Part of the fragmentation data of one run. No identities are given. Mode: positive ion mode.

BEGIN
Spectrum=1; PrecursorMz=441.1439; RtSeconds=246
# mz, intensity %
439.269, 100
145.071, 88
439.227, 79
99.044, 75
209.154, 70
287.085, 70
370.091, 70
385.127, 70
410.144, 70
297.105, 66
257.045, 65
387.134, 65
417.000, 65
325.254, 61
169.908, 58
415.186, 58
151.040, 57
418.123, 55
123.044, 53
134.066, 53
297.134, 53
407.199, 52
194.027, 49
143.104, 47
209.050, 47
264.175, 47
360.319, 47
424.131, 47
313.030, 45
396.130, 45
438.153, 45
239.147, 44
259.155, 44
383.173, 44
407.275, 44
439.186, 44
END

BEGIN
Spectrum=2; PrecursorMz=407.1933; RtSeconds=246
# mz, intensity %
242.046, 100
335.090, 82
304.677, 80
405.485, 75
309.168, 71
267.159, 68
223.092, 66
405.203, 65
122.075, 63
110.071, 62
225.112, 62
405.145, 62
249.114, 60
342.962, 60
373.179, 60
267.127, 57
404.252, 55
168.084, 54
392.237, 54
251.123, 52
372.146, 52
405.409, 52
116.062, 51
335.189, 51
391.201, 51
276.134, 45
405.249, 45
236.140, 43
311.040, 43
355.230, 38
195.126, 37
270.213, 37
361.223, 35
402.749, 34
309.368, 31
251.785, 28
END

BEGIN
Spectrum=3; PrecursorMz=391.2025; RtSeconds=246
# mz, intensity %
389.192, 100
249.148, 94
382.110, 89
245.140, 86
202.119, 75
258.109, 73
342.866, 73
105.081, 71
275.853, 66
130.879, 64
147.091, 60
203.071, 58
194.029, 56
217.062, 56
357.191, 56
373.202, 55
382.032, 53
155.068, 52
245.078, 52
258.134, 52
207.253, 51
327.126, 51
359.137, 51
317.047, 49
366.157, 49
389.235, 48
389.302, 48
149.022, 47
349.097, 47
373.164, 47
191.080, 45
389.094, 45
235.098, 44
363.174, 42
359.217, 41
372.157, 41
END

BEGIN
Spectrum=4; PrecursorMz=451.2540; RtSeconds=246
# mz, intensity %
451.260, 100
449.218, 32
358.218, 25
351.085, 22
449.249, 21
449.234, 21
197.125, 20
343.257, 20
345.181, 20
116.072, 19
403.160, 18
449.301, 18
266.077, 17
296.153, 17
156.056, 17
207.095, 17
281.074, 17
406.677, 17
409.165, 16
359.145, 15
125.064, 15
433.245, 15
291.160, 15
399.214, 15
205.126, 14
397.208, 14
387.220, 14
215.044, 13
249.117, 13
309.116, 13
437.245, 13
150.072, 13
281.869, 13
227.126, 12
405.349, 12
161.098, 12
END

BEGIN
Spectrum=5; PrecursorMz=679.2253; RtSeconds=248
# mz, intensity %
337.109, 100
366.135, 94
603.372, 90
630.521, 87
586.489, 84
210.082, 77
655.681, 76
365.202, 74
362.165, 71
365.392, 70
377.158, 70
336.911, 66
365.130, 66
534.832, 66
598.381, 66
336.191, 64
205.086, 63
156.950, 61
164.989, 61
339.171, 61
516.158, 61
677.225, 60
271.139, 59
564.204, 59
163.065, 57
293.078, 57
353.098, 56
381.184, 56
576.271, 56
355.218, 54
367.140, 54
363.174, 53
298.116, 51
340.115, 51
197.116, 49
320.102, 49
END

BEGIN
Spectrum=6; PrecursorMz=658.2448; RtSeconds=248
# mz, intensity %
181.050, 100
343.102, 36
200.070, 24
421.781, 23
184.073, 23
255.070, 19
656.742, 19
199.080, 19
75.949, 19
656.374, 19
197.066, 18
393.673, 18
134.970, 18
182.047, 17
433.163, 17
317.217, 16
343.058, 16
461.208, 16
565.358, 16
303.195, 16
475.027, 16
613.367, 16
242.071, 15
349.138, 15
570.866, 15
173.054, 15
347.180, 15
367.205, 14
146.999, 14
190.978, 14
297.158, 14
334.974, 14
335.185, 14
404.112, 14
612.338, 14
645.240, 14
END

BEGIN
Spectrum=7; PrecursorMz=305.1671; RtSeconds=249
# mz, intensity %
193.121, 100
305.167, 54
210.067, 40
239.088, 40
190.871, 39
261.184, 37
278.181, 36
303.117, 36
109.025, 36
159.974, 35
191.176, 35
286.145, 33
303.223, 33
137.064, 29
285.284, 29
251.197, 28
241.025, 27
285.240, 27
173.106, 25
189.161, 25
290.206, 25
245.028, 24
194.121, 22
189.038, 21
209.079, 17
186.225, 16
245.155, 16
285.307, 13
END

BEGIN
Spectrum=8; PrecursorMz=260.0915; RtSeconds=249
# mz, intensity %
157.072, 100
205.086, 85
135.081, 75
121.035, 66
148.936, 58
223.142, 56
224.905, 53
241.143, 42
121.098, 17
END

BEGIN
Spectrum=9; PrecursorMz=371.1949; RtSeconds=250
# mz, intensity %
369.179, 100
369.219, 59
159.124, 40
311.145, 40
168.115, 39
369.289, 37
369.150, 36
205.081, 36
183.136, 34
297.192, 34
337.196, 33
95.921, 32
285.096, 32
302.125, 32
343.091, 32
224.980, 31
339.198, 31
267.110, 31
243.109, 30
289.217, 29
189.085, 26
351.197, 25
362.207, 24
315.662, 23
333.242, 23
134.989, 23
252.970, 17
369.088, 15
END

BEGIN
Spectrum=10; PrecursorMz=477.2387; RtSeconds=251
# mz, intensity %
475.219, 100
309.192, 69
196.153, 64
297.161, 64
338.208, 62
305.129, 61
414.196, 61
277.107, 60
391.201, 59
301.057, 58
152.115, 56
260.040, 56
285.085, 55
319.148, 55
347.199, 55
441.253, 55
475.259, 55
217.083, 54
218.157, 52
261.107, 52
245.161, 49
247.949, 49
419.210, 48
442.132, 48
475.186, 48
474.258, 46
267.097, 45
458.233, 45
389.160, 44
406.195, 44
390.146, 43
396.454, 43
227.132, 41
279.115, 40
353.109, 40
461.280, 40
END

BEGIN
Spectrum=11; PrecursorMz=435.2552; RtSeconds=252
# mz, intensity %
433.221, 100
433.252, 94
178.998, 53
325.142, 52
277.180, 48
141.167, 45
197.127, 45
333.089, 45
334.081, 45
191.886, 44
192.035, 44
226.113, 44
433.701, 44
399.233, 44
207.095, 43
217.132, 42
224.079, 42
263.098, 42
271.086, 41
337.071, 40
182.049, 39
193.129, 39
203.103, 39
275.152, 39
367.228, 39
377.138, 39
205.120, 38
261.113, 38
303.219, 38
365.178, 38
415.245, 37
301.026, 36
323.221, 36
216.040, 35
237.098, 33
418.110, 33
END

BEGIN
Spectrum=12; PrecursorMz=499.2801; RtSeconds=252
# mz, intensity %
497.240, 100
281.130, 75
497.189, 67
349.133, 65
300.867, 57
391.189, 57
271.101, 56
274.110, 54
153.089, 53
109.095, 51
419.238, 51
100.088, 47
357.724, 47
147.040, 46
191.137, 46
289.149, 46
463.664, 46
479.221, 46
205.135, 45
272.133, 45
401.247, 45
235.101, 44
441.299, 44
442.165, 44
313.152, 43
345.128, 43
113.094, 42
149.132, 42
189.120, 42
383.336, 42
243.034, 41
323.211, 41
457.202, 41
491.176, 41
192.074, 40
496.280, 40
END

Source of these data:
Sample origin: Homo sapiens
Instrument: maXis
Study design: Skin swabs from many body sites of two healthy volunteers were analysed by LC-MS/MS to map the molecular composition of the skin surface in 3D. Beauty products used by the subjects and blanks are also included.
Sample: extract: ethanol-water (1:1); material: skin swab; method: electrospray ionization (positive), C18 reverse phase, maXis Impact; clinical group: healthy
Study: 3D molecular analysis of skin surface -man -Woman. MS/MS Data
